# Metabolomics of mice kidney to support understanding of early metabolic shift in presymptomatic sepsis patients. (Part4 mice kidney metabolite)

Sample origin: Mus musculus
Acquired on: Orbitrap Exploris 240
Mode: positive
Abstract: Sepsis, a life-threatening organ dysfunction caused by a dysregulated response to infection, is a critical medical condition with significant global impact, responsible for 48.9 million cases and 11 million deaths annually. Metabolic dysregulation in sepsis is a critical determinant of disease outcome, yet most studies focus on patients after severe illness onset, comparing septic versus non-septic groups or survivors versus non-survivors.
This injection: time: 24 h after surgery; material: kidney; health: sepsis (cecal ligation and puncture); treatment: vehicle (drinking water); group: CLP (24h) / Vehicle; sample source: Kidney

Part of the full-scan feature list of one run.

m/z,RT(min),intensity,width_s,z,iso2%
513.244,8.81,6.1e5,4,-,-
497.272,8.81,4.8e5,4,-,-
901.533,8.81,4.2e5,3,-,-
613.170,8.81,3.9e5,4,-,-
509.389,8.81,3.7e5,3,-,-
879.551,8.82,2.4e6,3,1,-
540.269,8.82,2.3e6,4,1,-
91.738,8.82,2.2e6,3,-,-
467.240,8.82,2.1e6,4,1,-
863.588,8.82,2.0e6,3,1,24
315.301,8.82,1.9e6,3,1,-
444.362,8.82,1.7e6,5,-,-
93.628,8.82,1.3e6,3,-,-
94.180,8.82,1.3e6,3,-,-
203.086,8.82,1.3e6,4,-,-
824.626,8.82,1.1e6,3,-,-
93.853,8.82,1.1e6,3,-,-
91.849,8.82,1.1e6,3,-,-
413.320,8.82,9.4e5,3,-,-
213.149,8.82,9.1e5,4,-,-
412.335,8.82,8.8e5,4,-,-
457.358,8.82,7.2e5,4,-,-
94.292,8.82,6.6e5,3,-,-
394.304,8.82,6.6e5,3,-,-
843.557,8.82,6.6e5,4,-,-
474.354,8.82,6.3e5,4,-,-
107.588,8.82,6.0e5,3,-,-
846.609,8.82,6.0e5,3,-,-
905.574,8.82,3.8e5,3,-,-
427.327,8.82,3.6e5,3,-,-
267.172,8.83,7.1e5,3,-,-
316.321,8.83,6.6e5,3,-,-
503.290,8.83,6.1e5,5,-,-
783.553,8.84,2.0e6,3,1,-
248.258,8.84,6.1e5,3,-,-
310.311,8.85,1.4e6,10,1,-
257.211,8.85,1.3e6,4,-,-
366.285,8.85,8.5e5,3,-,-
349.258,8.85,5.7e5,5,-,-
310.201,8.85,3.4e5,3,-,-
239.070,8.85,3.2e5,3,-,-
335.126,8.86,1.2e6,3,1,-
387.215,8.86,6.2e5,3,-,-
163.039,8.87,1.6e6,5,-,-
265.216,8.87,5.8e5,3,-,-
353.266,8.87,3.3e5,14,-,-
266.209,8.88,1.3e6,3,-,-
195.102,8.88,5.2e5,3,-,-
223.097,8.88,4.5e5,3,-,-
269.248,8.90,5.2e5,5,-,-
361.222,8.93,1.7e6,4,1,-
383.204,8.93,8.0e5,4,1,-
129.055,8.93,6.6e5,3,-,-
203.128,8.93,4.1e5,4,-,-
222.183,8.94,1.5e6,3,-,-
223.064,8.94,1.5e6,3,-,-
371.101,8.94,9.0e5,3,1,14
167.055,8.94,8.8e5,3,-,-
298.082,8.94,6.9e5,3,-,-
299.062,8.94,5.4e5,3,-,-
299.079,8.94,4.7e5,3,-,-
281.173,8.94,4.4e5,3,-,-
381.298,8.94,3.9e5,12,1,-
411.094,8.94,3.8e5,3,-,-
181.071,8.94,3.4e5,3,-,-
233.211,8.98,5.0e5,3,-,-
181.049,8.98,4.5e5,3,-,-
317.115,8.98,4.4e5,4,-,-
332.331,8.99,3.5e5,4,-,-
185.117,9.01,2.2e6,4,1,-
281.173,9.01,3.4e5,3,-,-
399.235,9.02,8.4e5,4,-,-
359.243,9.02,3.2e5,4,-,-
271.227,9.04,1.2e6,5,1,-
285.242,9.04,7.2e5,5,1,-
292.285,9.04,6.5e5,4,-,-
275.258,9.05,6.8e5,5,-,-
355.215,9.05,3.7e5,3,-,-
275.222,9.06,6.7e5,4,-,-
191.086,9.07,2.6e6,3,1,-
233.190,9.07,2.2e6,3,1,-
163.112,9.07,3.5e5,8,-,-
719.491,9.08,6.4e5,3,-,-
392.281,9.08,5.1e5,5,-,-
727.480,9.08,3.2e5,3,-,-
380.301,9.09,2.1e6,4,-,-
74.096,9.09,1.0e6,333,-,-
397.237,9.09,6.1e5,6,-,-
786.981,9.09,4.7e5,6,-,-
357.245,9.09,4.4e5,4,-,-
415.248,9.09,3.8e5,6,-,-
321.167,9.12,6.2e5,4,-,-
297.082,9.12,5.9e5,4,-,-
749.663,9.12,3.4e5,4,-,-
200.201,9.13,1.2e6,4,-,-
416.368,9.14,2.8e6,3,1,-
421.323,9.15,7.5e5,4,-,-
363.320,9.15,6.6e5,3,-,-
788.370,9.15,6.3e5,6,-,-
787.646,9.15,3.7e5,6,-,-
